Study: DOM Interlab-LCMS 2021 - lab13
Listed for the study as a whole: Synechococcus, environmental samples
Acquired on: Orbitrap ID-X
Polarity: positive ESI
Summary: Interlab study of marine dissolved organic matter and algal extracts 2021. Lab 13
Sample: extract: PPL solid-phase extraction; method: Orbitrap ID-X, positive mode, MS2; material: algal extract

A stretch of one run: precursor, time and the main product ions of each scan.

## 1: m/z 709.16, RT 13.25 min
strong (>30%): 313.58
medium (5-30%): 511.87 314.59 167.24 512.88 139.21 273.40 497.84 241.35
weak (<5%): 199.29 153.24 121.18 709.10 498.85 709.20 95.18 479.81 274.41 93.16 111.19 85.19 168.24 257.50 480.82

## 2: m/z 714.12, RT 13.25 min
strong (>30%): 714.12
medium (5-30%): 497.80 239.33 498.81
weak (<5%): 457.62 313.58 173.55 551.90 97.12 85.11 91.13

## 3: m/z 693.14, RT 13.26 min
strong (>30%): 313.58 497.88 259.41 496.86
medium (5-30%): 239.37 139.25 257.39 95.18 495.86 240.37 137.23 239.47 81.15 185.30 314.59 173.54
weak (<5%): 121.22 258.40 109.21 483.85 85.11 499.95 515.91 481.92

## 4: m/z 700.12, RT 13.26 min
strong (>30%): 700.13
medium (5-30%): 497.81 443.63 498.81
weak (<5%): 313.59 225.33 444.64 105.11 537.91 699.99 97.13 85.11 659.95 146.84

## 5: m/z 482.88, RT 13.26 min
strong (>30%): 283.46 89.15 133.22
medium (5-30%): 177.29 284.46 130.22 482.88
weak (<5%): 195.32 239.39 465.84 134.22 90.15 173.54 466.85 87.13 221.36 178.29 151.25

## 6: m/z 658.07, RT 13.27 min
strong (>30%): 89.15 133.22 460.74 499.81 459.74
medium (5-30%): 177.29 134.22 498.81 90.15 461.74 403.58 173.55 402.58 178.29 497.80 87.13 401.58 500.81
weak (<5%): 313.58 221.36 643.13 95.18 131.20 416.67 109.21 415.67 91.13 85.11

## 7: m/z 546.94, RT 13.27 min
strong (>30%): 511.87 259.41 308.60 512.87 327.58 227.35 203.33
medium (5-30%): 125.22 81.15 260.42 95.18 109.21 328.58 97.20 546.89 311.57 309.55 189.30 123.24 546.93 146.86 146.84 146.83 117.93 110.05 73.09

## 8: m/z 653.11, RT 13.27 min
strong (>30%): 455.83 313.58 217.36
medium (5-30%): 456.83 314.59 125.22 239.47 97.20 218.36
weak (<5%): 95.18 83.17 81.15 109.21 85.19 143.25 199.33 107.19 123.24 473.85

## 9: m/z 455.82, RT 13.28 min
strong (>30%): 455.82
medium (5-30%): 125.22 97.20 239.47 71.16 95.18 83.17 81.15 85.19 109.21 107.19 199.33 67.12 79.13 143.25 69.14 313.58
weak (<5%): 69.10 455.68

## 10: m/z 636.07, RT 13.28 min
strong (>30%): 313.58 455.82 217.36
medium (5-30%): 456.83 314.59 125.22 239.47 97.20 439.78 81.15 95.18 83.17
weak (<5%): 218.36 109.21 85.19 143.25 199.33 201.31 107.19 636.08 636.04

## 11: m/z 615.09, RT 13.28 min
strong (>30%): 415.67 133.22 89.15 615.09 177.29
medium (5-30%): 416.67 130.22 327.53 87.13 134.22 173.54 221.36
weak (<5%): 90.15 371.60 598.05 283.46 309.50 239.39 178.29 265.43 599.06 615.15

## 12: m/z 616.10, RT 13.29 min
strong (>30%): 89.15 133.22 416.67 616.10 415.67
medium (5-30%): 177.29 134.22 90.15 417.67 178.29 616.19 599.05 87.13
weak (<5%): 173.54 221.36 372.60 131.20 371.60 327.53 222.36 135.22 283.46 600.06 616.05

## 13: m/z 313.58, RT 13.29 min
strong (>30%): 313.58
medium (5-30%): 71.16 85.19 95.18 313.48 83.17 81.15 69.14 109.21 67.12
weak (<5%): 257.50 173.54 146.85 97.20 123.24 89.15 162.26 146.86 179.87 183.86 215.02 163.20

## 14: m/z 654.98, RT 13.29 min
strong (>30%): 637.94 581.82 638.94 525.70
medium (5-30%): 582.82 393.48 457.83 337.36 526.71 469.58 314.59
weak (<5%): 456.83 313.58 217.36 315.59 455.82 147.26 218.36 173.54 394.48 239.28 470.59 434.54 458.84 125.22 219.37 295.40 95.18

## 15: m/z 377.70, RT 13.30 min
strong (>30%): 195.32 89.15 133.22
medium (5-30%): 151.25 177.29 130.22 196.32 173.54 107.18
weak (<5%): 71.16 90.15 134.22 85.19 87.13 152.25

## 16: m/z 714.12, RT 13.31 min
strong (>30%): 497.80 89.15 498.81 503.81 173.55 133.22 313.58 459.64
medium (5-30%): 311.57 173.54 177.29 499.81 519.96 658.07 241.34 519.88 283.51 95.18 497.84 109.21 135.25 387.69 87.13 169.03 125.22 464.09 385.58 616.07

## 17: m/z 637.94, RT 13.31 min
strong (>30%): 313.58 581.82 637.94
medium (5-30%): 525.70 582.82 441.76 337.36 393.48 314.59 440.78 81.15 281.53 469.58 203.29 526.71 147.26
weak (<5%): 129.18 95.18 101.16 457.83 201.31 109.21 97.20 83.13 173.54 239.28 315.59 146.84

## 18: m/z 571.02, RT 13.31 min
strong (>30%): 371.60 89.15 133.22
medium (5-30%): 571.02 177.29 372.60 130.22 327.53 283.46 134.22
weak (<5%): 173.54 553.98 173.55 221.36 554.98 87.13 90.15 239.39 131.20

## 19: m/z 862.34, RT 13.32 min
strong (>30%): 862.34
medium (5-30%): 660.02 661.02 605.84 497.80 700.12
weak (<5%): 701.13 606.85 405.54 443.63 95.93 313.58 498.81 95.92 347.44 95.82 95.81 862.14 862.53

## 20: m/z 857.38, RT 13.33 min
strong (>30%): 313.58 259.41 497.88 498.88 314.59
medium (5-30%): 260.42 203.33 125.22 227.35 189.30
weak (<5%): 97.20 173.54 483.85 515.91 516.91 239.47 153.24 204.33 484.85 107.19 171.27 95.18

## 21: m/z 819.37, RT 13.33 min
strong (>30%): 313.58 622.09 623.09
medium (5-30%): 291.48 604.06 314.59 605.07 273.46 173.54 311.57 365.59 173.55 586.03 292.49 217.37 383.62 819.29 274.46 587.04 227.35
weak (<5%): 229.37 366.60 347.57 497.80 578.02 579.02 320.22 428.99

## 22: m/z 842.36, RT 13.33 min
strong (>30%): 842.37
medium (5-30%): 367.57 313.59 497.80 585.87
weak (<5%): 498.81 314.59 368.58 586.88 173.54 93.71 245.38 93.71 146.85 93.60 181.30 367.55 502.66 146.84 250.11 311.57 512.42 367.54 93.59 270.88 122.98 276.28 289.59

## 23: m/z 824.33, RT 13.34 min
strong (>30%): 824.34
medium (5-30%): 313.58 484.88 497.80 599.10 173.54 349.55
weak (<5%): 628.10 498.81 567.84 389.63 246.41 712.09 568.85 91.71 154.28 495.78 713.10 91.59 228.39 91.70 564.06 91.59 109.21 599.86 352.57 351.56 466.85

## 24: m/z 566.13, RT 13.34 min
strong (>30%): 310.62 282.56 566.13 299.60 281.57
medium (5-30%): 309.63 327.66 311.62 283.56 565.93 173.54 328.67 300.61
weak (<5%): 203.33 81.15 327.68 107.19 109.21 565.97 309.55 566.17 277.49 95.18 549.11 492.49 393.18 111.08 241.79

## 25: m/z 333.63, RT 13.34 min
strong (>30%): 89.15 151.25
medium (5-30%): 133.22 71.16 165.22 85.19 130.22
weak (<5%): 107.18 333.67 173.54 251.30 152.25 302.51 146.86 292.56 146.85 255.92 193.86 203.09 145.56 250.53 77.96 66.31 75.94 243.91 146.86 159.62

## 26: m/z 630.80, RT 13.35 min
strong (>30%): 355.42 299.36 223.28
medium (5-30%): 356.42 371.47 429.51 225.27 285.29 300.36 359.38 297.38 173.54 114.19 430.52 173.55 224.29 372.47 373.45 322.40 264.35 89.15
weak (<5%): 91.15 355.45 133.22 360.38 382.42 323.40 374.45

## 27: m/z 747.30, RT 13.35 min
strong (>30%): 89.15 133.22 747.31 173.54 547.88
medium (5-30%): 177.29 313.59 548.88 87.13 730.26 567.01 731.27 95.18 311.57 454.17 134.22 83.17 552.94 272.57 305.19 94.95 549.92 355.11 247.20 88.83 85.19 199.00 150.01

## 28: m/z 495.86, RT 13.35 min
strong (>30%): 283.46 89.15 495.86 133.22
medium (5-30%): 177.29 125.22 97.20 203.33 479.87 81.15 95.18 109.21
weak (<5%): 69.14 83.17 107.19 195.32 257.48 121.22 479.81 496.06 495.82 103.14 252.30 146.85 447.76 69.10 264.75

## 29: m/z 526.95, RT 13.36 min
strong (>30%): 327.53 133.22 89.15
medium (5-30%): 177.29 526.95 328.53 130.22 509.91 283.46 134.22
weak (<5%): 239.39 173.54 90.15 221.36 510.92 87.13 195.32 178.29 131.20

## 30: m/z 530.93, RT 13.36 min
strong (>30%): 277.49 309.55 173.54 109.21
medium (5-30%): 278.50 310.55 291.52 295.52 81.15 155.26 151.26 311.57 203.33 97.20 99.18 363.61 495.86 386.65 137.18

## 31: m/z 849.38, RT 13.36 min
strong (>30%): 313.58 314.59 652.09
medium (5-30%): 653.10 303.46 321.49 227.35 151.22 413.63 560.96 559.96 311.57 229.35 483.85 635.07 395.60 304.46 634.06 247.38 484.85 105.17 578.99 414.63 173.54 109.17
weak (<5%): 577.98 606.08 263.04

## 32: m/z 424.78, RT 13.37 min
strong (>30%): 239.39 89.15 133.22
medium (5-30%): 407.74 240.39 195.32 177.29
weak (<5%): 130.22 151.25 173.54 71.16 408.75 134.22 90.15 109.21 85.19 424.78 173.55 107.18 407.71

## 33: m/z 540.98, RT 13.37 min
strong (>30%): 327.53 89.15 133.22
medium (5-30%): 328.53 177.29 540.98 173.55 209.36 173.54 134.22 109.21 283.46 239.39
weak (<5%): 540.95 87.13 523.94 175.27 95.18 221.36 505.85 103.14 540.91 541.08 71.01 86.97 168.80

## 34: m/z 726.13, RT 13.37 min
strong (>30%): 726.13
medium (5-30%): 497.81 251.34
weak (<5%): 498.81 313.59 173.54 528.92 469.64 437.58 95.18 314.59 109.21 146.85 129.46 551.03 146.84 369.75 686.12 121.22 539.86 180.56 323.83 243.33 214.07 125.22 146.86 454.71 87.48

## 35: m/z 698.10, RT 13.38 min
strong (>30%): 698.11
medium (5-30%): 495.79 443.63 496.79
weak (<5%): 698.00 225.33 311.57 698.04 444.64 173.55 697.97 535.89 85.11 97.13

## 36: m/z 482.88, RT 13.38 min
strong (>30%): 283.46 89.15 133.22
medium (5-30%): 177.29 284.46 465.84 482.88
weak (<5%): 239.39 195.32 134.22 90.15 466.84 87.13 130.22 178.29 221.36 151.25 173.55

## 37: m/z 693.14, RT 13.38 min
strong (>30%): 311.57 259.41 495.86
medium (5-30%): 496.86 312.57 125.22 203.33 227.35 260.42 97.20 171.27
weak (<5%): 189.30 185.30 83.17 81.15 107.19 173.54 135.25 481.83 513.89 482.83

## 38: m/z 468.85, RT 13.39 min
strong (>30%): 283.46 89.15 133.22
medium (5-30%): 177.29 284.46 451.81 468.89 239.39
weak (<5%): 195.32 452.82 427.67 468.85 81.15 130.22 95.18 71.16 69.14 134.22 87.13 109.21 85.19 146.85 416.74 428.67

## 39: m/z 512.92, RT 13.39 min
strong (>30%): 327.53 89.15 133.22
medium (5-30%): 328.53 177.29 512.92 311.57 173.54 283.46 495.88 184.32 130.22 259.41 496.89
weak (<5%): 494.87 134.22 239.39 90.15 97.20 221.36 513.02 512.88 477.79 154.97 313.34

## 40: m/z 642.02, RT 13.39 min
strong (>30%): 642.02
medium (5-30%): 497.80
weak (<5%): 498.81 385.53 313.58 173.54 81.15 173.55 641.96 109.21 255.48 85.11 127.16 442.17 642.23 97.12

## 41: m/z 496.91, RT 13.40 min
strong (>30%): 283.46 89.15 133.22
medium (5-30%): 177.29 284.46 496.91 496.86 479.87 121.22 203.33 95.18
weak (<5%): 71.16 81.15 87.13 195.32 239.39 139.25 103.14 134.22 185.30 465.78 146.85 433.72 480.88 240.21 146.86 267.73 236.89

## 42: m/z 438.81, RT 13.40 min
strong (>30%): 239.39 89.15 133.22
medium (5-30%): 240.39 177.29 421.77
weak (<5%): 130.22 151.25 195.32 134.22 90.15

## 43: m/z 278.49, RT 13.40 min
strong (>30%): 278.49 166.25
medium (5-30%): 151.21 219.27
weak (<5%): 201.25 173.54 167.26

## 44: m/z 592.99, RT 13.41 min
strong (>30%): 101.16 310.62
medium (5-30%): 83.13 245.34 309.63 327.66 313.58 97.12 102.16 331.61
weak (<5%): 592.98 173.54 246.35 99.14 127.16 173.55 129.18 314.59 239.47 533.87 109.21 85.11 576.16 109.14 433.05 557.90

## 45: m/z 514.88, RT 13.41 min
strong (>30%): 183.28
medium (5-30%): 165.25 184.29 173.54 89.15 479.81 95.18 311.57 109.21 155.26 125.18 137.23 123.20
weak (<5%): 133.22 313.58 81.15 243.36 497.88 480.82 496.93 514.83 514.90 112.88

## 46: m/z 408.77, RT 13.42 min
strong (>30%): 195.32 89.15
medium (5-30%): 133.22 408.71 196.32 151.25 391.69
weak (<5%): 177.29 71.16 368.63 107.18 197.39 209.31 87.13 391.73 408.77 103.14 81.15 173.54 163.26 85.19 146.86 73.10 363.67 146.85 149.17 146.84 377.70

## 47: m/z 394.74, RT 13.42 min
strong (>30%): 195.32 89.15
medium (5-30%): 133.22 196.32 151.25 177.29
weak (<5%): 130.22 377.70 107.18 71.16 173.54 90.15 134.22

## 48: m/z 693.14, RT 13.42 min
strong (>30%): 313.58 497.88 241.38 259.41 498.88
medium (5-30%): 314.59 203.33 139.25 260.42 185.30 242.39 173.54 121.22
weak (<5%): 312.57 311.57 81.15 97.20 95.18 495.79 496.86 660.10 85.11 613.27

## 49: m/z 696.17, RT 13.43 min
strong (>30%): 498.88 314.59 259.41 313.58 241.38 260.42 242.39 696.12
medium (5-30%): 497.88 499.89 203.33 139.25 185.30 121.22 315.59 495.78 204.33 109.21 95.18 311.60 140.25
weak (<5%): 498.84 696.27 497.80 670.67 277.96 110.04 260.22

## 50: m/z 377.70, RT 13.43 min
strong (>30%): 195.32 89.15 133.22
medium (5-30%): 151.25 130.22 177.29 196.32 107.18 173.54
weak (<5%): 71.16 85.19 139.18 90.15 134.22 95.18 87.13

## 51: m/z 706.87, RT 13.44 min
strong (>30%): 359.38 415.45 355.42 357.40 223.28 285.29 299.36 345.32 371.47 91.15
medium (5-30%): 419.41 360.39 416.45 225.27 341.36 358.40 114.19 356.42 313.58 431.50 509.89 281.33 173.54 149.19 489.54 505.59 445.56 297.38
